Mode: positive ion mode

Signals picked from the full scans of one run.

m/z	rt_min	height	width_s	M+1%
795.607	4.39	2.6e5	46	-
780.551	4.39	2.1e5	34	-
81.394	4.39	1.5e5	41	-
854.567	4.39	1.4e5	33	-
792.589	4.39	1.3e5	46	-
757.555	4.39	1.1e5	41	-
794.567	4.39	1.1e5	46	-
313.175	4.39	1.0e5	22	-
218.102	4.39	8.1e4	9	-
832.584	4.41	5.1e5	41	52
836.613	4.41	5.1e5	41	53
706.537	4.41	4.9e5	49	-
813.682	4.41	4.8e5	35	44
719.576	4.41	4.1e5	47	-
84.508	4.41	4.0e5	49	-
530.168	4.41	3.9e5	19	20
540.195	4.41	3.8e5	18	-
772.582	4.41	3.7e5	44	-
614.194	4.41	3.7e5	19	-
769.591	4.41	3.3e5	34	-
747.572	4.41	3.2e5	44	31
87.399	4.41	2.9e5	44	-
472.097	4.41	2.3e5	31	-
176.104	4.41	2.2e5	22	-
347.108	4.41	2.2e5	34	-
701.556	4.41	2.0e5	41	-
84.620	4.41	1.9e5	41	-
800.614	4.41	1.9e5	30	-
87.623	4.41	1.8e5	37	-
474.053	4.41	1.7e5	37	-
586.159	4.41	1.7e5	22	-
368.099	4.41	1.7e5	40	-
634.178	4.41	1.5e5	19	-
256.263	4.41	1.4e5	115	-
820.620	4.41	1.4e5	25	-
600.121	4.41	1.4e5	12	-
508.195	4.41	1.3e5	25	-
644.204	4.41	1.3e5	19	-
767.575	4.41	1.1e5	9	-
483.163	4.41	1.0e5	13	-
90.066	4.41	9.3e4	40	-
87.735	4.41	8.9e4	38	-
721.591	4.41	8.3e4	25	-
806.568	4.43	4.2e5	43	50
730.537	4.43	4.0e5	49	-
574.157	4.43	3.9e5	21	-
774.598	4.43	3.7e5	49	53
604.167	4.43	3.7e5	15	-
584.184	4.43	3.6e5	21	-
511.158	4.43	3.5e5	73	-
704.523	4.43	3.1e5	34	-
830.568	4.43	2.4e5	40	63
745.592	4.43	2.1e5	46	-
627.213	4.43	1.7e5	30	-
476.053	4.43	1.3e5	28	-
190.086	4.43	1.2e5	24	-
791.624	4.43	1.2e5	59	-
635.197	4.43	1.2e5	19	-
792.554	4.43	1.2e5	43	-
767.539	4.43	1.2e5	22	-
583.187	4.43	1.1e5	13	-
84.284	4.43	1.0e5	43	-
129.109	4.43	1.0e5	10	-
860.612	4.43	1.0e5	28	-
396.113	4.43	9.1e4	68	-
834.599	4.46	5.0e5	41	56
627.176	4.46	2.8e5	21	-
118.065	4.46	2.6e5	21	-
166.079	4.46	2.1e5	15	-
512.142	4.46	1.8e5	50	-
296.114	4.46	1.5e5	30	-
862.625	4.46	1.3e5	56	-
539.199	4.46	1.3e5	24	-
796.582	4.46	1.2e5	38	-
725.530	4.46	1.2e5	30	-
798.597	4.46	1.0e5	16	-
838.558	4.46	9.5e4	19	-
618.184	4.48	5.3e5	21	-
184.073	4.48	2.7e5	41	-
707.540	4.48	2.3e5	34	-
149.060	4.48	2.0e5	25	-
856.582	4.48	1.4e5	33	69
152.108	4.48	1.3e5	24	-
719.541	4.48	1.2e5	16	-
525.375	4.48	1.0e5	22	-
801.617	4.48	9.7e4	7	-
222.097	4.48	9.7e4	24	-
98.077	4.48	9.1e4	19	-
158.090	4.51	2.9e5	19	-
376.259	4.51	2.9e5	55	-
131.049	4.51	2.6e5	24	-
756.552	4.51	2.6e5	34	-
705.582	4.51	2.5e5	46	-
243.183	4.51	2.3e5	28	-
731.541	4.51	2.1e5	43	-
215.139	4.51	2.1e5	43	-
393.159	4.51	2.0e5	36	-
394.289	4.51	2.0e5	40	-
617.150	4.51	2.0e5	24	-
650.210	4.51	1.8e5	27	-
766.572	4.51	1.7e5	41	-
858.597	4.51	1.6e5	27	-
556.189	4.51	1.4e5	21	-
171.103	4.51	1.3e5	21	-
91.054	4.51	1.3e5	27	-
822.635	4.51	1.3e5	34	-
811.298	4.51	1.2e5	9	-
128.108	4.51	1.0e5	16	-
301.102	4.51	9.7e4	27	-
793.591	4.51	9.6e4	10	-
780.588	4.51	8.7e4	18	-
140.079	4.53	3.0e5	22	-
577.176	4.53	2.1e5	27	-
103.054	4.53	2.1e5	25	-
207.113	4.53	1.9e5	24	-
111.081	4.56	3.5e5	25	-
217.140	4.56	3.4e5	24	-
558.164	4.56	3.2e5	22	-
199.116	4.56	2.7e5	22	-
660.237	4.56	2.5e5	28	-
166.094	4.56	2.0e5	27	-
207.069	4.56	1.9e5	58	-
617.186	4.56	1.6e5	24	-
619.186	4.56	1.6e5	31	-
166.092	4.56	1.5e5	28	-
600.121	4.56	1.4e5	15	-
229.154	4.56	1.2e5	31	-
647.224	4.56	1.1e5	18	-
114.073	4.56	1.1e5	16	-
354.102	4.56	1.0e5	31	-
166.143	4.56	9.5e4	19	-
568.189	4.58	4.0e5	27	-
176.108	4.58	3.1e5	30	-
600.216	4.58	2.5e5	24	-
166.080	4.58	2.1e5	19	-
175.116	4.58	2.1e5	24	-
575.176	4.58	2.0e5	30	-
590.189	4.58	1.9e5	27	-
178.118	4.58	1.9e5	27	-
596.184	4.58	1.7e5	22	-
174.107	4.58	1.7e5	21	-
567.192	4.58	1.4e5	22	-
541.217	4.58	1.4e5	65	-
811.666	4.58	1.2e5	46	-
421.335	4.58	1.1e5	110	-
187.180	4.58	1.1e5	21	-
569.174	4.58	9.3e4	12	-
497.032	4.58	8.5e4	15	-
668.202	4.58	8.5e4	9	-
486.161	4.58	7.8e4	7	-
378.083	4.61	3.9e5	37	23
353.116	4.61	2.9e5	61	-
290.087	4.61	2.0e5	100	-
522.356	4.61	1.7e5	27	-
205.051	4.61	1.5e5	46	-
398.151	4.61	1.3e5	12	-
261.000	4.61	1.3e5	43	-
377.087	4.61	1.1e5	24	-
412.113	4.61	1.0e5	30	-
463.158	4.61	9.4e4	18	-
228.123	4.61	9.2e4	112	-
339.151	4.61	8.4e4	19	-
675.542	4.61	7.8e4	10	-
261.071	4.63	2.7e5	37	-
599.220	4.63	1.2e5	7	-
227.139	4.63	1.1e5	25	-
557.167	4.63	1.1e5	27	-
692.557	4.63	1.0e5	56	-
420.201	4.63	1.0e5	16	-
460.087	4.63	9.8e4	48	-
400.065	4.63	8.8e4	24	-
524.371	4.66	3.0e5	38	-
289.102	4.66	2.8e5	39	-
496.340	4.66	2.4e5	36	-
311.037	4.66	2.1e5	46	-
510.212	4.66	1.8e5	27	-
500.185	4.66	1.7e5	25	-
348.092	4.66	1.4e5	40	-
176.071	4.68	1.7e5	39	-
375.072	4.68	1.0e5	79	-
164.143	4.71	8.7e4	75	-
183.076	4.73	1.6e5	53	-
145.030	4.73	1.5e5	70	-
187.108	4.73	1.4e5	34	-
400.243	4.73	8.5e4	34	-
586.141	4.73	7.4e4	16	-
242.100	4.73	6.8e4	15	-
160.043	4.76	4.1e5	50	-
231.097	4.76	3.4e5	28	-
197.092	4.78	2.7e5	61	-
157.136	4.78	1.3e5	34	-
682.218	4.78	7.7e4	12	-
451.124	4.78	6.5e4	13	-
558.144	4.80	3.1e5	27	24
600.157	4.80	2.2e5	27	-
436.108	4.80	1.5e5	42	-
321.081	4.80	1.2e5	39	-
557.149	4.80	9.0e4	15	-
273.119	4.83	3.4e5	28	-
229.082	4.83	1.8e5	36	-
139.098	4.83	1.5e5	24	-
343.063	4.83	1.2e5	42	-
524.141	4.83	9.7e4	25	-
434.079	4.85	2.3e5	61	-
103.039	4.85	1.2e5	39	-
170.118	4.85	1.1e5	89	-
632.183	4.85	1.0e5	43	-
425.129	4.85	9.2e4	39	-
171.029	4.85	7.4e4	12	-
240.142	4.85	6.5e4	7	-
304.113	4.88	3.2e5	24	-
260.076	4.88	2.0e5	34	-
376.087	4.88	1.3e5	22	-
367.134	4.90	2.9e5	9	-
540.137	4.90	2.2e5	28	-
200.176	4.90	2.0e5	21	-
218.102	4.90	1.7e5	30	-
600.241	4.90	1.6e5	61	-
429.081	4.90	1.4e5	28	-
527.201	4.90	1.4e5	43	-
242.066	4.90	1.3e5	34	-
565.166	4.90	1.2e5	49	-
332.331	4.90	1.2e5	45	-
248.076	4.90	1.2e5	86	-
173.056	4.90	1.1e5	12	-
218.085	4.90	1.1e5	22	-
270.148	4.90	9.3e4	18	-
215.066	4.90	9.1e4	120	-
138.092	4.90	8.4e4	51	-
256.175	4.90	8.3e4	10	-
229.155	4.90	8.2e4	12	-
306.099	4.90	7.8e4	22	-
318.081	4.90	7.5e4	9	-
310.113	4.90	6.9e4	36	-
556.168	4.90	6.9e4	40	-
121.069	4.90	6.1e4	10	-
415.064	4.93	1.9e5	85	-
144.066	4.93	1.6e5	115	-
523.205	4.93	1.3e5	39	-
173.098	4.93	1.2e5	25	-
173.083	4.93	1.1e5	19	-
118.050	4.93	1.0e5	58	-
584.163	4.93	1.0e5	12	-
506.116	4.93	8.7e4	43	-
202.071	4.95	3.7e5	28	-
449.049	4.95	2.2e5	57	-
439.124	4.95	1.4e5	33	-
202.180	4.95	8.4e4	145	-
189.059	4.95	7.5e4	51	-
445.075	4.95	7.2e4	13	-
126.074	4.95	5.7e4	12	-
190.050	4.98	9.7e4	24	-
255.061	4.98	8.7e4	37	-
147.092	4.98	8.2e4	70	-
616.151	4.98	7.6e4	15	-
173.152	4.98	7.0e4	13	-
491.061	4.98	6.9e4	49	-
174.089	5.00	1.7e5	19	-
142.050	5.00	9.9e4	88	-
432.079	5.03	4.1e5	64	-
232.081	5.03	2.3e5	34	-
137.071	5.03	2.1e5	30	-
465.152	5.03	1.7e5	16	-
169.134	5.03	1.3e5	42	-
302.098	5.03	1.3e5	58	-
114.091	5.03	1.1e5	101	-
514.157	5.03	1.1e5	46	-
466.200	5.03	9.2e4	18	-
391.171	5.03	8.6e4	24	-
530.153	5.03	7.2e4	15	-
75.055	5.03	7.0e4	60	-
181.084	5.03	6.7e4	12	-
250.092	5.05	3.3e5	31	-
554.188	5.05	2.4e5	21	-
545.212	5.05	1.3e5	18	-
512.178	5.05	1.3e5	25	-
674.279	5.05	1.0e5	16	-
244.081	5.05	9.5e4	42	-
540.173	5.05	7.9e4	16	-
163.133	5.05	7.4e4	15	-
237.169	5.05	7.3e4	58	-
217.107	5.05	6.7e4	36	-
538.194	5.08	4.4e5	18	33
209.092	5.08	1.8e5	28	-
577.200	5.08	1.4e5	54	-
559.189	5.08	1.1e5	52	-
537.197	5.08	1.1e5	18	-
532.199	5.08	8.0e4	40	-
639.210	5.08	7.8e4	18	-
125.090	5.08	7.0e4	79	-
180.080	5.08	6.5e4	7	-
619.235	5.08	6.2e4	42	-
228.232	5.08	6.0e4	19	-
552.173	5.10	2.9e5	49	-
609.226	5.10	1.9e5	51	-
309.100	5.10	1.3e5	33	-
592.220	5.10	1.2e5	43	-
748.321	5.10	1.2e5	43	-
569.186	5.10	9.3e4	15	-
551.177	5.10	8.0e4	24	-
381.186	5.10	7.7e4	15	-
193.144	5.10	7.4e4	49	-
134.109	5.10	5.6e4	9	-
548.209	5.13	2.5e5	28	-
601.213	5.13	1.3e5	49	-
229.199	5.13	5.0e4	12	-
570.183	5.15	4.1e5	54	27
583.203	5.15	3.8e5	45	-
623.241	5.15	2.5e5	36	23
638.207	5.15	2.2e5	37	-
590.219	5.15	1.3e5	48	-
231.124	5.15	5.9e4	31	-
591.216	5.18	5.3e5	46	-
747.319	5.18	4.0e5	42	-
523.182	5.18	3.2e5	51	-
754.335	5.18	2.5e5	42	39
615.228	5.18	1.7e5	42	-
715.292	5.18	1.1e5	40	-
530.199	5.18	1.1e5	51	-
529.095	5.18	1.0e5	61	-
746.323	5.18	9.5e4	37	-
168.123	5.18	7.3e4	15	-
254.087	5.18	6.8e4	13	-
734.307	5.18	6.6e4	16	-
123.100	5.18	6.6e4	19	-
722.310	5.18	5.2e4	9	-
123.092	5.18	4.9e4	9	-
173.128	5.20	2.0e5	60	-
337.160	5.20	1.9e5	27	-
673.282	5.20	1.5e5	19	-
680.299	5.20	1.2e5	30	-
497.187	5.20	9.1e4	46	-
633.251	5.20	8.5e4	40	-
141.123	5.20	6.8e4	16	-
386.128	5.20	5.7e4	28	-
180.146	5.23	1.3e5	57	-
171.048	5.23	1.1e5	49	-
344.177	5.23	9.2e4	19	-
207.124	5.23	8.7e4	90	-
132.142	5.23	8.4e4	18	-
753.338	5.23	8.4e4	34	-
553.176	5.23	7.6e4	36	-
132.109	5.23	6.6e4	13	-
495.186	5.25	1.2e5	43	-
645.224	5.25	9.8e4	37	-
496.183	5.28	3.8e5	49	-
178.159	5.28	9.0e4	94	-
566.188	5.28	7.3e4	34	-
233.113	5.28	6.1e4	7	-
229.154	5.28	5.9e4	12	-
169.097	5.28	5.8e4	10	-
86.060	5.30	1.6e5	43	-
230.113	5.30	1.5e5	30	-
281.134	5.30	1.2e5	70	-
296.097	5.30	7.4e4	34	-
208.154	5.30	6.6e4	40	-
237.911	5.30	6.1e4	10	-
228.048	5.30	5.9e4	12	-
223.092	5.30	5.3e4	10	-
110.024	5.35	9.0e4	49	-
376.087	5.35	6.3e4	19	-
160.097	5.35	5.5e4	21	-
171.029	5.35	5.1e4	13	-
178.071	5.38	9.2e4	60	-
256.092	5.40	1.3e5	40	-
130.086	5.40	9.8e4	49	-
298.096	5.40	6.7e4	24	-
126.101	5.40	5.8e4	9	-
306.129	5.40	5.7e4	15	-
266.087	5.43	6.6e4	52	-
130.061	5.45	2.5e5	61	-
235.092	5.45	7.5e4	42	-
582.183	5.45	5.9e4	21	-
286.139	5.48	8.6e4	57	-
460.087	5.48	6.3e4	12	-
243.097	5.48	5.1e4	21	-
600.194	5.50	6.0e4	19	-
288.082	5.50	5.9e4	43	-
205.191	5.50	5.7e4	16	-
121.084	5.50	4.9e4	24	-
163.133	5.53	6.4e4	24	-
225.072	5.53	6.4e4	16	-
101.115	5.53	6.0e4	28	-
400.243	5.53	5.7e4	25	-
193.090	5.53	5.4e4	18	-
190.050	5.55	5.1e4	22	-
93.021	5.55	5.0e4	33	-
420.149	5.58	5.1e5	54	24
264.107	5.58	3.7e5	34	-
503.200	5.58	1.4e5	45	-
233.113	5.58	9.5e4	51	-
127.073	5.58	7.7e4	13	-
540.173	5.58	7.5e4	15	-
468.134	5.58	6.8e4	13	-
188.092	5.58	5.7e4	6	-
130.159	5.60	4.4e5	43	-
531.195	5.60	4.2e5	51	-
733.303	5.60	2.8e5	24	33
208.064	5.60	2.2e5	84	-
740.321	5.60	2.1e5	19	-
